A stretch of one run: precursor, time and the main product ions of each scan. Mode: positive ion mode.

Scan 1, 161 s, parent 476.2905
strong (>30%): 459.2795
medium (5-30%): 89.0598 133.0849 177.1109 221.1360 460.2841
weak (<5%): 327.2055 371.2284 461.2822 474.2313

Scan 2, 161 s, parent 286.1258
strong (>30%): 141.0906 156.0113 211.0924 217.0431 220.0995 239.8764 255.1147 257.0775 264.1181 271.2272

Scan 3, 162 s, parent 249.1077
strong (>30%): 184.0935 226.9172 227.1025 233.0665
medium (5-30%): 157.0607 173.0590 183.0778 185.0604 189.0479 230.0353

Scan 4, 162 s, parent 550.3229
strong (>30%): 133.0830 481.2623 533.3190
medium (5-30%): 232.1164 239.1494 267.1573 321.2007 391.1094 490.2917 534.3133

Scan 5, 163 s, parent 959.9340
strong (>30%): 128.0714 193.0500 333.8676 605.2136 622.7351 625.6683 628.8787 835.1173 838.2416 936.7457

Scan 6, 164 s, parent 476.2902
strong (>30%): 459.2831 460.2853 474.2376
medium (5-30%): 149.0210 155.0131 249.1100 297.0212 354.0358 365.0402 474.2808

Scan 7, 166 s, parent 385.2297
strong (>30%): 103.0742 133.0849 147.1010 177.1124
medium (5-30%): 93.0474 102.0536 191.1292 353.4168 364.0859 383.1978

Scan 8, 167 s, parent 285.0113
strong (>30%): 156.0098
medium (5-30%): 108.0456
weak (<5%): 133.0640 229.2219 245.0691 251.0812 257.9940 264.0722 266.0814 283.1192

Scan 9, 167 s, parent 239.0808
strong (>30%): 120.0786 183.0645 192.1017 193.1049 201.0605 217.9308 227.0952
medium (5-30%): 151.1481 220.9403

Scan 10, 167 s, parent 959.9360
strong (>30%): 213.1242 419.1748 467.1481 577.1521 703.7995 709.7565 713.9677 779.6227 810.9349 949.5367

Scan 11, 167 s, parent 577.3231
strong (>30%): 99.0678 133.0863 177.1089 187.0924 257.0488 278.0855 283.1671 333.9861 354.1491 429.8394

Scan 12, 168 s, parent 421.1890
strong (>30%): 363.1993
medium (5-30%): 148.0439 264.0933 267.1464 328.0888 347.1152 364.2021 368.8733 372.9236 419.2464

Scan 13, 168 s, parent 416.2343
strong (>30%): 103.0371 103.0734 147.1024 399.2202 400.2213
medium (5-30%): 147.0611 191.0889 191.1249 269.1584 341.2192

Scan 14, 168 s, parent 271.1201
strong (>30%): 153.0694 167.1382 185.9033 205.0911 227.1054 234.9447 234.9622 249.1163 251.0754 252.9116

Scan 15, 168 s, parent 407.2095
strong (>30%): 102.0528 166.0852 219.1811 259.0227 305.1278 323.1074 346.2568 363.1728 371.1401 393.6739

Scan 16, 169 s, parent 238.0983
strong (>30%): 120.0788 192.1021
medium (5-30%): 87.0448 130.0666 149.0077 166.0882 192.1728 193.1073 211.9422 220.0552

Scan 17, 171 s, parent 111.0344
strong (>30%): 96.0090 97.0273 99.5311 108.5372
medium (5-30%): 88.0223 90.5240 98.5126
weak (<5%): 89.7000

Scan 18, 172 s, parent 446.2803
strong (>30%): 103.0753 429.2697
medium (5-30%): 89.0577 133.0848 147.1012 177.1114 430.2730
weak (<5%): 191.1295 385.2379 431.2696

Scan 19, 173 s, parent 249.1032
strong (>30%): 159.0793 167.0729 171.0867 173.0586 175.0705 183.9307 187.0767 194.9491 232.1622 233.1106

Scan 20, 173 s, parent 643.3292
strong (>30%): 163.0804 181.0479 300.8835 368.1512 380.1273 385.1611 387.9702 557.2209 575.1993 585.9879

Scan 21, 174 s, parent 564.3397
strong (>30%): 547.3351
medium (5-30%): 89.0578 90.0504 110.0691 133.0857 177.1142 221.1400 292.1071 327.1996 548.3392

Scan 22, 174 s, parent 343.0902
strong (>30%): 181.0485 213.1571
medium (5-30%): 140.0406 161.0638 183.0620 259.0178 321.0327 325.0977 326.1002 341.1859

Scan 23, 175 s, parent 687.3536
strong (>30%): 267.1567
medium (5-30%): 101.0588 131.1411 151.0786 356.2265 367.1441 428.8725 469.5361 504.5165 530.1967

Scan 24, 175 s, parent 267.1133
strong (>30%): 249.1121
medium (5-30%): 171.0424 187.0762 199.0757 205.0849 221.1139 250.1132
weak (<5%): 227.0289 237.1053 249.1733

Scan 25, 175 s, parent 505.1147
strong (>30%): 115.0367 145.0643 209.1565 305.1132 330.9083 353.1334 442.2133 444.2464 457.1593 484.9531

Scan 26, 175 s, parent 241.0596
strong (>30%): 159.0627 160.0767 169.0559 181.0515 183.1008 194.9050 201.0527 225.1113
medium (5-30%): 86.0451 193.9380

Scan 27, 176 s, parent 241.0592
strong (>30%): 109.0588 159.0511 181.0444 200.0585 223.0334
medium (5-30%): 160.0771

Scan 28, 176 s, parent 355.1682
strong (>30%): 95.0557 151.0378 194.9357 241.0649 309.1737 311.1891 322.1743 336.9173 353.2216 353.6652

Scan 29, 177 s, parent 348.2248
strong (>30%): 229.1426 326.1473
medium (5-30%): 145.0144 206.1806 214.0721 215.1260 216.1355 301.1354 326.6694 327.1426

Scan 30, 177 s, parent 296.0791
strong (>30%): 89.0572 133.0892 135.0501 177.1089 177.1304 178.0956 181.0488 202.1070 212.9131 288.1093

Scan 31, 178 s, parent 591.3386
strong (>30%): 133.0839 177.1119
medium (5-30%): 89.0568 221.1287 223.1500 283.1807 309.1866 345.9682 393.1975 415.2595

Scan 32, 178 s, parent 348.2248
strong (>30%): 229.1425
medium (5-30%): 230.1439
weak (<5%): 245.1518 251.0798 326.1464

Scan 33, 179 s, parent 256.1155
strong (>30%): 117.0877 142.0666 184.1233 189.0425 191.9395 216.9449 217.0215 246.0591 251.0779 253.9646

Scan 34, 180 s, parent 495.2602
strong (>30%): 86.0897 103.0750 189.0949 215.1499 283.0953 293.8612 302.8798 311.8762 389.0347 493.2243

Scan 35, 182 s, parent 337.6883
strong (>30%): 89.0611 144.0795 183.0770 207.0691 218.0939 240.0821 251.1797 277.0963 293.9202 315.1521

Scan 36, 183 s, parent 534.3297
strong (>30%): 103.0741 177.1125 517.3204 518.3263
medium (5-30%): 89.0604 133.0851 147.1010 191.1258 235.1508 519.3297

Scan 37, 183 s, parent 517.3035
strong (>30%): 89.0594 103.0745 133.0847 147.1000 177.1120
medium (5-30%): 178.1165 191.1291 221.1403 235.1523 265.1621

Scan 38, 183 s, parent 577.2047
strong (>30%): 223.1266 224.9839 432.8004 472.2771 517.3274 547.4572 560.9279 574.2624 575.2421 575.5577

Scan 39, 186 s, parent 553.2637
strong (>30%): 495.2786
medium (5-30%): 151.0437 195.1139 211.0944 477.9753 495.0112 496.2940 511.5046 541.3096 550.3305

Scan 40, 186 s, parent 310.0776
strong (>30%): 123.0810 128.0337 167.0704 222.0683 237.0807 237.9433 245.0629 245.0889 269.9148 279.0603

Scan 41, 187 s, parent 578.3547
strong (>30%): 103.0759 133.0860 177.1109 561.3500 562.3516
medium (5-30%): 89.0578 147.1014 191.1264 235.1582 563.3519

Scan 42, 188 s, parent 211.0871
strong (>30%): 211.0903
medium (5-30%): 94.0824 107.0858 109.0040 135.1206 143.9863 175.1458 193.1507

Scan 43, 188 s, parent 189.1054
strong (>30%): 97.0991 107.0801 125.0949 171.0969
medium (5-30%): 152.1418 166.9534 167.9441 187.0452

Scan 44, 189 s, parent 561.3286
strong (>30%): 89.0593 103.0744 133.0860 147.1004 177.1114
medium (5-30%): 87.0419 178.1161 191.1248 191.1363 221.1367

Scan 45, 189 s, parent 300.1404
strong (>30%): 103.0751 173.0958 190.0860 218.0987 233.0671 240.1149 251.0815 265.0973 277.1038 278.1359

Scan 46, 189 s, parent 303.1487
strong (>30%): 127.1054 133.0884 159.0589 182.0450 222.1485 227.1046 270.9360 283.2562 301.1590
medium (5-30%): 174.0697

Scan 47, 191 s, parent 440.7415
strong (>30%): 133.0862 432.7555 433.2481 439.2256
medium (5-30%): 89.0542 173.0924 261.1187 393.2217 432.2380 433.7457

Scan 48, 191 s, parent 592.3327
strong (>30%): 103.0362 147.1023 235.1477 270.1678 396.8747 467.7964 575.3325
medium (5-30%): 235.0849 387.1265 571.2960

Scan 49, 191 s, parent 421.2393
strong (>30%): 133.0864
medium (5-30%): 101.0585 178.1150 230.1175 239.1603 288.1024 304.2756 341.0132 383.2285 400.9060

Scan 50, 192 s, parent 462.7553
strong (>30%): 89.0603 133.0858 177.1119 393.2092 454.2563 454.7593
medium (5-30%): 437.2314 440.2280 449.2446 455.2521

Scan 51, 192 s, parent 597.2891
strong (>30%): 359.1673 365.1074 380.1218 428.8428 462.3515 507.1470 509.3041 539.3034 544.4368 595.2329

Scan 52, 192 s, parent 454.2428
strong (>30%): 89.0591 133.0849 177.1117
medium (5-30%): 195.1228 221.1363 349.1835 393.2071 437.2319 443.2641 449.2352

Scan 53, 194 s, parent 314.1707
strong (>30%): 89.0595 103.0738 133.0856
medium (5-30%): 142.0966 174.0047 188.1084 207.0520 237.0797 239.9419 283.1692

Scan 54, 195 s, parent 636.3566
strong (>30%): 103.0362 619.3537
medium (5-30%): 145.0493 157.0932 209.1494 300.0692 462.8068 478.1403 558.2834 628.0873

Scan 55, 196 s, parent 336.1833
strong (>30%): 89.0591 103.0745 133.0851 147.1027
medium (5-30%): 107.0709 177.1149 178.1148 210.1113 221.1367 327.1963

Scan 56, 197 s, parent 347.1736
strong (>30%): 345.1762
medium (5-30%): 103.0741 133.0825 151.0799 219.0585 233.0819 279.0975 285.0608 287.0186 299.1402

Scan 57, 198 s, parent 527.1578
strong (>30%): 181.0495
medium (5-30%): 182.0482 185.0809 199.0581 325.0918 343.1033
weak (<5%): 245.9976 344.1081 354.1234 439.0452

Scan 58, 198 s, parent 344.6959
strong (>30%): 133.0837 177.1131 181.0482 189.0459 195.9187 233.0722 277.0974 291.9718 325.0907 343.1729

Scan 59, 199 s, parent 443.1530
strong (>30%): 233.0759
medium (5-30%): 133.0833 234.0816 235.0858 265.1606 327.2012 416.8840 428.7561 432.7013 440.2751

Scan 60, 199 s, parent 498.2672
strong (>30%): 133.0830 151.0381 169.0497 177.1107 185.0791
medium (5-30%): 145.0825 153.0496 295.0777 313.0969 393.2109

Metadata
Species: Homo sapiens
Acquired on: maXis
Extract: ethanol-water 1:1
Method: C18 reverse phase, ESI positive, maXis
Material: facial skin swab
Clinical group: healthy
Dataset: Shiseido skin samples
Repository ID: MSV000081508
